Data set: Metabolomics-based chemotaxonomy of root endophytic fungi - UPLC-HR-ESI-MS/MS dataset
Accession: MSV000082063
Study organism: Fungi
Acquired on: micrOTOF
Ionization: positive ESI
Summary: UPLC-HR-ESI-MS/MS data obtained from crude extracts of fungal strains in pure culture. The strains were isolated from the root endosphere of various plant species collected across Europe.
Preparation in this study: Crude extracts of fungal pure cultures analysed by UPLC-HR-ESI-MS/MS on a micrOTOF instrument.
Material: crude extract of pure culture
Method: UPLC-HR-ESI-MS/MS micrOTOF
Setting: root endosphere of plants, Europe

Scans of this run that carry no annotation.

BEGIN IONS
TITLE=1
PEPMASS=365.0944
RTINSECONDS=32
110.0591 376
110.0657 764
110.0724 905
110.0791 764
110.0857 458
112.8954 423
116.0277 400
131.1220 423
131.1293 376
137.0342 400
137.0416 376
140.0767 435
140.0843 482
150.0888 388
162.0347 388
175.1187 376
182.0525 411
182.0611 505
191.0560 458
191.0648 999
191.0736 940
191.0824 494
203.1180 423
203.1271 376
218.9754 564
218.9848 505
233.0570 482
365.0895 423
END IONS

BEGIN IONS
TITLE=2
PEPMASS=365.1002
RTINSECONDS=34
102.1256 341
102.1320 329
112.0871 405
112.0939 468
126.9093 341
129.0936 405
129.1008 417
130.9984 354
133.1295 367
136.0694 367
164.9011 430
164.9093 468
164.9174 417
166.0367 417
166.0449 341
178.9722 341
180.0273 329
180.0358 341
198.9757 341
203.0366 784
203.0456 999
203.0547 759
203.0637 405
229.9937 341
230.0033 367
261.1902 506
261.2005 341
275.9897 405
END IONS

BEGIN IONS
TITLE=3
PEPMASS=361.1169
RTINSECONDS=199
105.0341 546
109.0619 531
109.1017 999
137.0342 375
137.0565 421
150.0499 500
167.0859 500
174.0949 484
175.0347 468
175.0683 687
176.0782 453
188.1091 406
213.0854 531
231.9531 546
251.1478 390
262.1252 421
279.0687 515
END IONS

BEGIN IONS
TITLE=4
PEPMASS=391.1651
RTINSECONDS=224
102.1192 619
102.1256 714
102.1320 476
106.0716 619
121.0614 507
144.0889 539
144.0965 523
149.0558 507
149.0635 523
155.0781 507
159.1134 571
171.0995 698
171.1078 888
171.1161 523
175.1019 793
175.1104 999
175.1188 698
185.0555 619
186.1284 587
186.1370 619
186.1457 491
187.0740 476
232.1369 634
250.1322 714
250.1423 904
250.1523 555
275.0410 491
391.1689 587
END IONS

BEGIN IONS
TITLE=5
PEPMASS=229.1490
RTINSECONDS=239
95.0824 666
95.0886 871
95.0948 512
97.0619 461
97.0682 819
97.0744 640
103.0583 692
103.0648 768
116.9668 666
116.9737 845
116.9806 512
123.0752 512
123.0823 717
127.0023 743
127.0095 999
127.0167 692
127.0238 487
131.0420 589
131.0493 640
150.0343 640
150.0421 640
155.0860 589
155.0939 563
167.0859 563
167.0941 666
173.0657 640
198.0898 538
198.0988 563
END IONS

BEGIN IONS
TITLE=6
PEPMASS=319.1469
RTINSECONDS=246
95.0824 308
95.0886 350
95.0948 294
97.0556 388
97.0619 436
102.1256 516
133.0636 284
157.0614 294
175.0347 990
175.0936 270
176.0361 303
177.0487 317
181.0599 279
185.0555 829
187.0740 758
189.0074 294
189.0511 994
191.0297 303
203.0638 999
211.0692 336
215.0554 289
223.0827 308
227.0559 294
END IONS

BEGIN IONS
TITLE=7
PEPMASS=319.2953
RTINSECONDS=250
102.1256 477
117.0562 222
123.0471 304
147.0389 210
157.0614 374
163.0631 214
165.0072 218
169.0537 238
175.0347 999
184.9950 201
185.0555 169
187.0740 728
189.0423 325
203.0638 608
217.0718 275
END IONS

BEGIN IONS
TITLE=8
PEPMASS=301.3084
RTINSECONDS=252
119.0434 425
119.0504 551
119.0573 356
131.0057 333
133.0636 356
133.0709 333
149.0403 379
156.0762 356
163.0875 333
173.0156 459
173.0239 333
175.0263 815
175.0347 999
175.0431 562
189.0423 321
190.0566 413
190.0654 505
190.0741 379
195.0712 333
211.0599 333
211.0692 539
211.0784 390
216.9689 402
216.9783 368
265.1156 344
296.2694 344
296.2803 551
296.2913 413
END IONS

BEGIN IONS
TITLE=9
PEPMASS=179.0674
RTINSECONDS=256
103.0583 999
105.0602 682
106.0651 463
123.0330 439
133.0490 779
133.1369 877
143.0464 950
148.0572 463
151.0473 414
168.0972 853
END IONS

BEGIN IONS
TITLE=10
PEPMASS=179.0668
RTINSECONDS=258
123.0823 843
127.0811 593
135.0859 999
143.0388 812
147.0389 718
155.9493 375
END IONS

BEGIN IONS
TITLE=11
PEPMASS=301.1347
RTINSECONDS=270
105.0667 799
113.0575 461
119.0850 446
121.0544 369
122.1049 476
125.0204 461
125.0986 384
137.0491 400
143.0768 384
147.0389 999
161.0580 446
163.0550 384
169.0950 384
175.0431 461
175.0683 768
189.0860 446
190.0479 461
228.0906 461
269.8207 353
END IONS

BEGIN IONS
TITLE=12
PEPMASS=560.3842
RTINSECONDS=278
107.9835 198
113.0912 191
113.0980 213
125.1341 198
173.1493 198
173.1576 220
178.0812 242
178.0896 220
211.1338 213
211.1430 294
211.1522 191
217.1373 220
229.0988 242
229.1085 220
244.1220 198
244.1319 220
249.9917 220
253.1244 228
253.1345 213
361.1925 191
361.2045 257
411.6666 793
411.6924 999
411.7439 294
411.7697 323
434.2216 191
523.9962 206
560.3853 830
END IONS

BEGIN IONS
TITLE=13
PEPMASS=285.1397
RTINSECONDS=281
95.0824 835
95.0886 972
95.0948 534
105.0602 493
105.0667 479
107.0681 657
107.0747 985
107.0813 999
107.0879 931
107.0944 630
109.0951 739
109.1018 794
121.0754 465
133.0709 452
147.0774 493
156.1000 479
157.0853 506
157.0932 848
157.1012 671
163.0793 493
163.0875 465
169.0537 520
171.1078 712
171.1161 506
175.1020 479
185.1678 465
195.0889 465
195.0978 534
END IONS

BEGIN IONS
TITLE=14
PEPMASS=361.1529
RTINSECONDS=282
95.0824 440
95.0886 619
95.0948 400
124.0565 739
149.0635 559
151.0239 779
157.0137 719
164.0785 539
171.0414 420
175.0431 999
176.1119 380
178.1320 659
186.0764 599
191.0210 500
217.0718 819
241.0358 420
259.0393 420
261.1390 579
284.9559 679
END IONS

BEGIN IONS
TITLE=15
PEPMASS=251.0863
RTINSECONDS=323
95.0886 364
107.0813 588
107.0879 999
107.0944 729
115.0447 494
115.0515 776
115.0583 599
120.0921 388
121.1104 388
121.1173 447
129.0648 388
143.0540 376
149.9410 458
157.0773 376
157.0853 505
157.0932 552
157.1012 470
158.0657 376
160.0441 376
160.0521 411
161.0500 470
161.0580 482
162.0590 388
174.9759 505
174.9843 529
175.1440 564
175.1524 505
185.0555 411
END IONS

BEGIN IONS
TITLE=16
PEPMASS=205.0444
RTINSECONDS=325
100.0059 533
100.0122 866
100.0186 633
119.0850 999
168.0890 833
187.0219 799
190.1004 966
END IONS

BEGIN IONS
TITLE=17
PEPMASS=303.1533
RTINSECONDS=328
105.0797 315
109.1018 390
123.0400 216
131.0784 332
133.0636 249
141.0632 232
145.0893 290
161.0500 278
163.0307 559
165.0154 216
173.0490 493
175.0347 999
177.0318 415
187.0653 630
189.0511 419
197.0543 493
211.0784 307
239.0973 228
END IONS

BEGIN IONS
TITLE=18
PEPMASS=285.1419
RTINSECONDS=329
105.0667 283
113.0507 291
119.0781 330
119.0850 480
119.0920 440
119.0989 260
131.0711 283
131.0784 260
147.0312 291
147.0389 519
147.0466 433
160.1003 283
161.0500 268
161.0580 291
163.0226 260
163.0307 260
173.0490 378
173.0574 322
175.0263 543
175.0347 999
175.0431 983
175.0515 614
175.0600 268
177.0571 330
177.0656 401
177.0741 354
189.0249 330
189.0336 338
END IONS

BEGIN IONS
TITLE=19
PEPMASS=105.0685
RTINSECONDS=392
100.0059 999
END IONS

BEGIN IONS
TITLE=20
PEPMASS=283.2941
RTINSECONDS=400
107.0879 218
121.0614 205
128.0567 152
161.0500 168
173.0657 208
181.0684 142
187.0740 300
189.0511 242
199.0654 213
199.0923 152
200.0702 187
209.0992 158
211.0692 213
212.0761 184
213.0391 297
213.0854 339
214.0507 439
217.9054 760
217.9242 999
217.9804 620
223.0733 181
227.0655 294
229.0796 184
END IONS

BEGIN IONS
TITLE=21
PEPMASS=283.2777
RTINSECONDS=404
95.0762 586
95.0824 792
167.0777 620
167.0859 740
171.0746 775
175.0347 740
176.0698 603
188.0656 723
188.0743 689
189.0423 810
189.0511 999
189.0598 620
191.0649 655
195.0890 637
195.1777 637
195.1866 586
197.0543 620
197.0900 655
212.0669 689
212.0761 775
227.0559 723
227.0655 861
227.0750 672
236.0724 655
236.0822 689
265.1156 655
265.1259 964
265.1363 879
END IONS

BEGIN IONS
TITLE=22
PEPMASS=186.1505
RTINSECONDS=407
102.1256 999
103.1357 369
115.0515 191
127.0525 134
128.0638 331
129.0720 242
141.0707 458
142.0379 197
END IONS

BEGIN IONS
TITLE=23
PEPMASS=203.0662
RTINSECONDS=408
102.1256 785
105.0667 999
106.0716 500
115.0107 690
118.0615 642
131.0420 523
144.0508 880
174.0530 523
176.0108 452
186.1110 571
END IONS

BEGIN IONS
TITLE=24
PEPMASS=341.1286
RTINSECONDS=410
95.0824 474
96.0945 435
101.0566 423
101.0630 474
105.0667 435
141.0104 410
158.0577 730
158.0657 999
158.0737 628
169.0537 474
169.0620 461
176.0445 512
176.0529 461
177.0825 410
186.0417 461
186.0504 679
186.0591 589
188.0656 410
188.0743 538
191.0561 461
200.0612 448
200.0702 410
203.0638 410
204.0696 679
204.0787 819
204.0878 410
205.0779 563
218.9849 410
END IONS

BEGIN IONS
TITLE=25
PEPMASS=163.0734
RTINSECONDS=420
103.0454 357
103.0519 785
103.0583 999
103.0648 928
103.0712 500
END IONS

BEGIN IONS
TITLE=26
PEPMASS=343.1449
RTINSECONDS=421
107.0879 773
109.1018 349
149.0635 679
150.0577 509
160.0521 311
163.0713 839
164.0703 999
171.1328 283
175.1104 481
177.0487 575
178.0897 613
189.0685 339
192.0670 368
193.0452 311
204.9688 283
227.1037 339
228.1002 358
240.2280 339
332.1562 349
END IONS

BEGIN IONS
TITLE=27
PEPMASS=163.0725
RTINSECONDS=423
96.0758 384
96.0821 999
96.0883 999
96.0945 500
102.0742 384
102.0807 346
145.0434 346
145.0511 461
145.0587 346
END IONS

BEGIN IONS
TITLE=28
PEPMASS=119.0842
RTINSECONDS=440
103.0454 580
103.0519 999
103.0583 774
END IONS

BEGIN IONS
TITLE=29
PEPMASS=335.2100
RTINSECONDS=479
95.0824 321
95.0886 310
109.1084 356
117.9580 299
119.0504 287
123.0400 310
158.9772 310
172.0979 356
181.1197 425
184.0547 299
185.0469 700
204.0515 413
225.0316 999
229.0508 448
251.1579 402
265.0122 241
267.0321 333
283.1256 230
289.0876 344
291.1430 241
END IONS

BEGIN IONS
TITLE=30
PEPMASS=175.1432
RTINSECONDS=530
102.1256 999
105.0667 999
117.0218 699
119.0781 966
131.9816 866
END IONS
